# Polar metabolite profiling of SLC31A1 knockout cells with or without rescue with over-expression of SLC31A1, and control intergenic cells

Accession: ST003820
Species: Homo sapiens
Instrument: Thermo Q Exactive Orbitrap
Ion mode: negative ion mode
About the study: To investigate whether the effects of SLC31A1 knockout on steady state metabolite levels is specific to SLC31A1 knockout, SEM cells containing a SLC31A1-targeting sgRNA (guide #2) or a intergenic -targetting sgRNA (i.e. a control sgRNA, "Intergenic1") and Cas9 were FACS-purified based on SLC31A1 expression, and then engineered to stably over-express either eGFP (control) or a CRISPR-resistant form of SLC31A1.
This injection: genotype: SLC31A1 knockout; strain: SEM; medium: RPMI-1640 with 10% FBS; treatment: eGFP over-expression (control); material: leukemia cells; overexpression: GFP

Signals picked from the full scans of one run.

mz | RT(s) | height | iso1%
287.052 | 755 | 4.9e5 | -
307.031 | 755 | 4.3e5 | -
495.893 | 755 | 3.9e5 | -
122.991 | 757 | 8.0e5 | -
96.977 | 757 | 7.2e5 | -
137.036 | 757 | 5.3e5 | -
138.020 | 758 | 2.1e6 | -
116.929 | 760 | 3.3e6 | -
197.995 | 760 | 6.9e5 | -
277.020 | 760 | 3.6e5 | -
237.025 | 760 | 3.1e5 | -
229.959 | 761 | 4.0e5 | -
195.906 | 761 | 2.4e6 | 13
197.996 | 761 | 9.6e5 | -
245.039 | 761 | 7.2e5 | -
196.903 | 761 | 5.7e5 | -
270.889 | 761 | 5.5e5 | -
656.890 | 761 | 3.1e5 | -
273.883 | 763 | 1.6e6 | 10
152.989 | 763 | 1.6e6 | -
95.980 | 763 | 1.5e6 | -
350.861 | 763 | 1.1e6 | 31
153.991 | 763 | 8.2e5 | -
274.881 | 763 | 6.9e5 | -
156.001 | 763 | 5.2e5 | -
153.988 | 763 | 4.0e5 | -
461.904 | 763 | 2.9e5 | -
157.123 | 763 | 2.7e5 | -
76.970 | 765 | 2.4e6 | -
96.978 | 765 | 9.5e5 | -
791.941 | 765 | 3.0e5 | -
458.903 | 766 | 3.2e6 | 15
108.004 | 766 | 2.8e6 | 5
154.966 | 766 | 2.5e6 | -
151.994 | 766 | 1.3e6 | -
136.994 | 766 | 1.1e6 | -
213.982 | 766 | 9.2e5 | -
198.986 | 766 | 7.8e5 | -
110.991 | 766 | 7.2e5 | -
135.986 | 766 | 5.7e5 | -
422.088 | 766 | 5.5e5 | 17
183.005 | 766 | 4.6e5 | -
289.020 | 766 | 4.5e5 | -
295.918 | 766 | 4.3e5 | -
216.015 | 766 | 2.7e5 | -
183.013 | 766 | 2.7e5 | -
197.977 | 768 | 1.3e6 | -
197.979 | 768 | 1.2e6 | -
153.991 | 768 | 1.0e6 | -
125.007 | 768 | 1.0e6 | -
153.991 | 768 | 9.7e5 | -
154.996 | 768 | 8.2e5 | -
219.969 | 768 | 5.4e5 | -
181.026 | 768 | 2.7e5 | -
338.989 | 770 | 4.3e5 | -
299.908 | 770 | 3.4e5 | -
261.025 | 770 | 2.7e5 | -
362.993 | 771 | 1.0e6 | 18
790.938 | 771 | 7.5e5 | -
154.994 | 771 | 3.6e5 | -
201.004 | 771 | 3.6e5 | -
219.015 | 773 | 1.1e6 | -
154.004 | 773 | 5.6e5 | -
138.986 | 774 | 3.4e5 | -
281.052 | 774 | 2.6e5 | -
337.042 | 776 | 1.4e6 | -
388.945 | 776 | 5.9e5 | -
161.036 | 776 | 2.8e5 | -
428.933 | 776 | 2.7e5 | -
512.956 | 778 | 1.1e6 | 22
87.009 | 778 | 4.7e5 | -
295.031 | 779 | 1.1e6 | -
189.004 | 781 | 1.8e6 | 9
238.967 | 781 | 2.8e5 | -
289.029 | 783 | 2.8e5 | -
565.933 | 784 | 3.3e5 | -
117.986 | 784 | 1.2e6 | -
116.978 | 784 | 2.6e5 | -
271.473 | 786 | 1.3e6 | 23
265.020 | 786 | 7.3e5 | 11
172.918 | 786 | 4.4e5 | -
579.028 | 787 | 5.0e5 | 19
118.987 | 787 | 4.0e5 | -
442.018 | 787 | 3.7e5 | -
76.970 | 789 | 2.4e6 | -
100.934 | 789 | 4.0e5 | -
72.993 | 789 | 3.4e5 | -
247.010 | 791 | 2.4e6 | 9
88.988 | 791 | 1.6e6 | -
256.955 | 791 | 5.6e5 | 7
232.925 | 791 | 5.2e5 | -
138.965 | 791 | 3.7e5 | -
105.019 | 792 | 2.2e6 | -
96.977 | 797 | 8.6e5 | -
313.998 | 797 | 7.4e5 | 15
94.983 | 797 | 3.4e5 | -
240.054 | 799 | 3.4e5 | -
116.929 | 801 | 2.6e6 | -
163.025 | 804 | 4.9e5 | -
231.015 | 805 | 7.7e5 | -
159.030 | 805 | 7.0e5 | -
225.999 | 807 | 3.0e5 | -
117.019 | 807 | 5.2e5 | -
261.025 | 807 | 3.8e5 | 14
282.994 | 809 | 1.3e6 | 5
247.010 | 809 | 1.0e6 | 7
96.978 | 809 | 8.6e5 | -
313.004 | 809 | 5.5e5 | -
204.999 | 809 | 5.0e5 | -
281.997 | 809 | 3.4e5 | -
213.004 | 809 | 2.7e5 | -
116.929 | 810 | 3.3e6 | -
360.971 | 810 | 4.4e5 | 21
288.950 | 810 | 4.0e5 | -
130.015 | 814 | 5.5e5 | -
161.009 | 814 | 3.9e5 | -
304.031 | 814 | 3.3e5 | -
210.972 | 814 | 2.6e5 | -
201.999 | 815 | 7.5e5 | 11
145.098 | 815 | 3.8e5 | -
153.112 | 817 | 4.7e5 | -
173.009 | 817 | 3.4e5 | -
187.966 | 818 | 7.3e5 | -
110.025 | 818 | 5.8e5 | -
277.020 | 820 | 5.8e5 | 18
143.976 | 820 | 4.4e5 | -
373.042 | 820 | 3.6e5 | -
364.026 | 822 | 5.4e5 | -
424.037 | 823 | 1.6e6 | 15
95.980 | 823 | 1.4e6 | -
216.051 | 823 | 7.4e5 | 14
215.997 | 823 | 4.5e5 | -
284.041 | 823 | 4.5e5 | 15
423.040 | 823 | 4.4e5 | -
289.020 | 823 | 4.3e5 | -
501.018 | 823 | 3.8e5 | -
196.061 | 823 | 2.9e5 | -
342.044 | 824 | 1.7e6 | -
663.116 | 824 | 2.6e5 | 38
76.970 | 825 | 2.3e6 | -
502.014 | 825 | 1.5e6 | 22
287.005 | 825 | 4.5e5 | -
328.048 | 825 | 3.5e5 | 21
140.983 | 826 | 1.1e6 | -
159.527 | 826 | 3.9e5 | -
96.977 | 835 | 9.0e5 | -
259.009 | 835 | 7.5e5 | 12
139.975 | 835 | 3.2e5 | -
76.970 | 838 | 2.3e6 | -
96.977 | 841 | 9.4e5 | -
138.020 | 843 | 1.6e6 | -
237.124 | 844 | 5.8e5 | -
165.019 | 844 | 4.2e5 | -
131.083 | 846 | 2.1e6 | -
195.086 | 846 | 7.1e5 | -
173.957 | 846 | 4.5e5 | 12
235.079 | 846 | 2.8e5 | -
178.060 | 846 | 2.8e5 | -
313.931 | 848 | 6.6e5 | -
235.954 | 848 | 6.2e5 | -
232.925 | 849 | 7.1e5 | -
369.198 | 849 | 6.6e5 | 20
174.955 | 849 | 2.9e5 | -
156.078 | 849 | 2.8e5 | -
294.179 | 849 | 2.6e5 | 13
183.113 | 851 | 2.4e6 | -
138.093 | 851 | 3.1e5 | -
154.947 | 852 | 1.3e6 | -
112.004 | 852 | 4.2e5 | -
138.020 | 854 | 1.7e6 | -
80.965 | 859 | 9.9e5 | -
96.977 | 859 | 9.1e5 | -
94.983 | 862 | 3.9e5 | -
259.009 | 862 | 3.5e5 | 14
192.911 | 864 | 1.7e6 | -
95.980 | 864 | 1.5e6 | -
117.929 | 864 | 5.4e5 | -
196.910 | 864 | 5.0e5 | -
96.977 | 865 | 9.0e5 | -
135.030 | 869 | 1.8e6 | -
347.026 | 870 | 1.4e6 | -
274.881 | 878 | 1.5e6 | -
270.889 | 878 | 8.5e5 | -
442.932 | 878 | 5.2e5 | -
213.999 | 878 | 3.7e5 | -
350.861 | 880 | 2.7e6 | -
76.970 | 880 | 2.2e6 | -
96.977 | 880 | 9.8e5 | -
196.903 | 883 | 1.4e6 | -
216.854 | 887 | 2.7e5 | -
94.983 | 888 | 4.6e5 | -
76.970 | 890 | 2.2e6 | -
298.914 | 891 | 2.8e5 | -
95.980 | 893 | 1.4e6 | -
149.009 | 893 | 8.3e5 | -
94.993 | 893 | 2.8e5 | -
96.977 | 895 | 9.3e5 | -
351.860 | 896 | 7.0e5 | -
112.937 | 896 | 6.1e5 | -
352.858 | 898 | 3.5e5 | -
273.883 | 900 | 3.5e6 | -
105.019 | 900 | 1.5e6 | -
94.993 | 901 | 3.2e5 | -
76.970 | 905 | 2.2e6 | -
105.019 | 909 | 1.5e6 | 4
94.983 | 909 | 3.7e5 | -
138.988 | 909 | 2.8e5 | -
172.958 | 914 | 3.1e6 | -
76.970 | 914 | 2.3e6 | -
105.019 | 914 | 1.4e6 | -
96.977 | 914 | 9.5e5 | -
198.004 | 914 | 7.2e5 | -
146.046 | 916 | 5.2e5 | -
381.988 | 919 | 1.3e6 | 14
138.988 | 921 | 2.7e5 | -
428.838 | 924 | 4.7e5 | -
96.977 | 926 | 9.1e5 | -
238.892 | 929 | 1.1e6 | -
105.019 | 931 | 1.4e6 | 5
258.921 | 931 | 4.7e5 | -
96.977 | 932 | 8.9e5 | -
378.988 | 936 | 3.2e5 | 12
96.977 | 939 | 9.0e5 | -
510.886 | 939 | 4.1e5 | 30
322.980 | 939 | 3.5e5 | -
328.925 | 945 | 2.8e5 | -
80.965 | 947 | 8.4e5 | -
94.993 | 947 | 3.6e5 | -
411.998 | 947 | 3.5e5 | 19
105.019 | 949 | 1.4e6 | -
444.948 | 950 | 1.1e6 | -
166.054 | 950 | 3.7e5 | -
76.970 | 952 | 2.2e6 | -
138.020 | 952 | 1.7e6 | -
135.945 | 952 | 3.9e5 | -
135.030 | 954 | 1.5e6 | -
95.980 | 954 | 1.3e6 | -
278.999 | 954 | 4.8e5 | 10
129.039 | 954 | 4.6e5 | 10
137.036 | 954 | 4.1e5 | -
406.903 | 957 | 3.6e5 | -
383.949 | 957 | 3.4e5 | -
76.970 | 965 | 2.1e6 | -
96.978 | 965 | 8.7e5 | -
351.003 | 965 | 3.5e5 | 18
95.980 | 970 | 1.3e6 | -
94.993 | 970 | 3.4e5 | -
214.983 | 972 | 8.2e5 | 14
138.020 | 978 | 1.5e6 | -
96.977 | 981 | 8.6e5 | -
96.985 | 981 | 2.6e5 | -
96.977 | 988 | 8.8e5 | -
100.986 | 988 | 6.2e5 | -
172.958 | 996 | 2.9e6 | -
250.948 | 999 | 2.7e5 | -
94.993 | 1001 | 4.1e5 | -
231.974 | 1008 | 2.8e5 | 8
100.986 | 1013 | 7.2e5 | -
105.019 | 1014 | 1.1e6 | -
96.977 | 1014 | 8.9e5 | -
94.993 | 1016 | 4.9e5 | -
235.954 | 1026 | 3.4e5 | -
94.993 | 1027 | 4.4e5 | -
100.986 | 1029 | 8.5e5 | -
313.931 | 1029 | 4.4e5 | -
172.970 | 1029 | 3.2e5 | -
80.965 | 1031 | 8.7e5 | -
95.980 | 1037 | 1.3e6 | -
96.977 | 1037 | 9.5e5 | -
146.966 | 1037 | 6.6e5 | -
100.986 | 1039 | 9.0e5 | -
105.019 | 1040 | 1.2e6 | -
80.965 | 1044 | 8.9e5 | -
122.968 | 1049 | 5.0e5 | -
80.012 | 1049 | 3.7e5 | -
94.993 | 1050 | 4.7e5 | -
146.966 | 1052 | 2.1e6 | -
101.981 | 1057 | 6.7e5 | -
96.988 | 1057 | 6.2e5 | -
96.988 | 1060 | 2.3e6 | -
156.955 | 1060 | 2.6e5 | -
116.929 | 1062 | 1.7e6 | -
438.929 | 1063 | 8.2e5 | -
266.929 | 1063 | 3.2e5 | -
162.950 | 1063 | 3.0e5 | -
416.947 | 1066 | 9.2e5 | -
653.793 | 1066 | 4.3e5 | -
372.894 | 1066 | 3.1e5 | -
268.913 | 1066 | 2.9e5 | -
162.952 | 1068 | 1.1e6 | -
352.862 | 1068 | 6.1e5 | -
227.966 | 1068 | 5.0e5 | -
228.941 | 1068 | 4.3e5 | -
873.377 | 1068 | 3.7e5 | -
403.878 | 1068 | 3.2e5 | -
365.949 | 1068 | 2.8e5 | -
458.827 | 1068 | 2.7e5 | -
182.923 | 1068 | 2.7e5 | -
164.964 | 1070 | 1.5e6 | -
124.001 | 1070 | 9.1e5 | -
180.926 | 1070 | 7.7e5 | -
262.919 | 1070 | 3.6e5 | -
384.876 | 1070 | 3.5e5 | -
295.405 | 1070 | 3.4e5 | -
122.963 | 1070 | 3.0e5 | -
188.930 | 1070 | 2.6e5 | -
354.892 | 1071 | 6.3e5 | -
230.947 | 1071 | 3.2e5 | -
771.743 | 1071 | 3.3e6 | 16
791.740 | 1071 | 2.7e6 | -
401.370 | 1071 | 2.4e6 | 10
348.387 | 1071 | 2.2e6 | 57
314.900 | 1071 | 2.1e6 | -
368.384 | 1071 | 2.0e6 | -
272.922 | 1071 | 1.9e6 | -
908.707 | 1071 | 1.7e6 | -
692.783 | 1071 | 1.6e6 | -
526.829 | 1071 | 1.2e6 | -
277.924 | 1071 | 1.1e6 | -
666.281 | 1071 | 9.6e5 | 77
579.811 | 1071 | 9.4e5 | 26
686.277 | 1071 | 8.4e5 | 69
950.685 | 1071 | 8.3e5 | -
343.896 | 1071 | 8.1e5 | -
162.966 | 1071 | 7.8e5 | -
335.398 | 1071 | 7.7e5 | -
739.260 | 1071 | 7.0e5 | -
402.884 | 1071 | 6.8e5 | -
270.942 | 1071 | 6.0e5 | -
392.855 | 1071 | 5.8e5 | -
372.957 | 1071 | 5.2e5 | -
124.972 | 1071 | 5.2e5 | -
865.721 | 1071 | 4.6e5 | -
376.907 | 1071 | 4.5e5 | -
211.953 | 1071 | 4.3e5 | -
416.900 | 1071 | 4.2e5 | -
242.945 | 1071 | 4.2e5 | -
754.082 | 1071 | 4.1e5 | -
167.961 | 1071 | 3.7e5 | -
191.950 | 1071 | 3.4e5 | -
102.990 | 1071 | 3.4e5 | -
100.002 | 1071 | 3.1e5 | -
378.903 | 1071 | 3.0e5 | -
683.440 | 1071 | 2.9e5 | -
654.791 | 1071 | 2.8e5 | -
652.790 | 1072 | 3.6e6 | -
758.754 | 1073 | 2.5e6 | -
877.708 | 1073 | 1.6e6 | -
387.879 | 1073 | 1.2e6 | -
228.922 | 1073 | 1.1e6 | -
633.295 | 1073 | 1.1e6 | 54
362.891 | 1073 | 1.0e6 | -
228.943 | 1073 | 8.3e5 | -
613.299 | 1073 | 8.2e5 | -
260.952 | 1073 | 6.6e5 | -
586.818 | 1073 | 6.2e5 | -
838.056 | 1073 | 5.8e5 | -
845.223 | 1073 | 5.4e5 | -
626.810 | 1073 | 5.2e5 | -
878.208 | 1073 | 4.9e5 | -
860.046 | 1073 | 4.6e5 | -
91.639 | 1073 | 4.2e5 | -
705.772 | 1073 | 4.0e5 | -
122.972 | 1073 | 3.5e5 | -
91.638 | 1073 | 3.4e5 | -
294.890 | 1073 | 2.9e5 | -
163.015 | 1073 | 2.7e5 | -
296.919 | 1074 | 1.0e6 | -
229.935 | 1074 | 3.6e6 | -
172.958 | 1074 | 2.8e6 | -
844.722 | 1074 | 2.3e6 | -
441.864 | 1074 | 2.2e6 | -
864.718 | 1074 | 2.0e6 | -
970.682 | 1074 | 1.6e6 | -
190.955 | 1074 | 1.5e6 | -
484.851 | 1074 | 1.4e6 | -
897.704 | 1074 | 1.3e6 | -
294.921 | 1074 | 1.2e6 | -
162.953 | 1074 | 1.1e6 | -
256.927 | 1074 | 1.1e6 | -
719.263 | 1074 | 8.8e5 | -
124.002 | 1074 | 8.7e5 | -
614.801 | 1074 | 8.7e5 | 15
792.241 | 1074 | 8.2e5 | -
400.841 | 1074 | 7.8e5 | -
560.316 | 1074 | 6.8e5 | -
254.928 | 1074 | 6.5e5 | -
190.943 | 1074 | 6.1e5 | -
825.227 | 1074 | 5.7e5 | -
468.856 | 1074 | 5.6e5 | -
294.886 | 1074 | 5.0e5 | -
895.366 | 1074 | 4.0e5 | -
259.984 | 1074 | 4.0e5 | -
222.927 | 1074 | 3.9e5 | -
489.853 | 1074 | 3.7e5 | -
440.829 | 1074 | 3.4e5 | -
400.833 | 1074 | 3.2e5 | -
314.919 | 1074 | 2.7e5 | -
453.850 | 1075 | 2.1e6 | 11
400.846 | 1075 | 7.0e5 | -
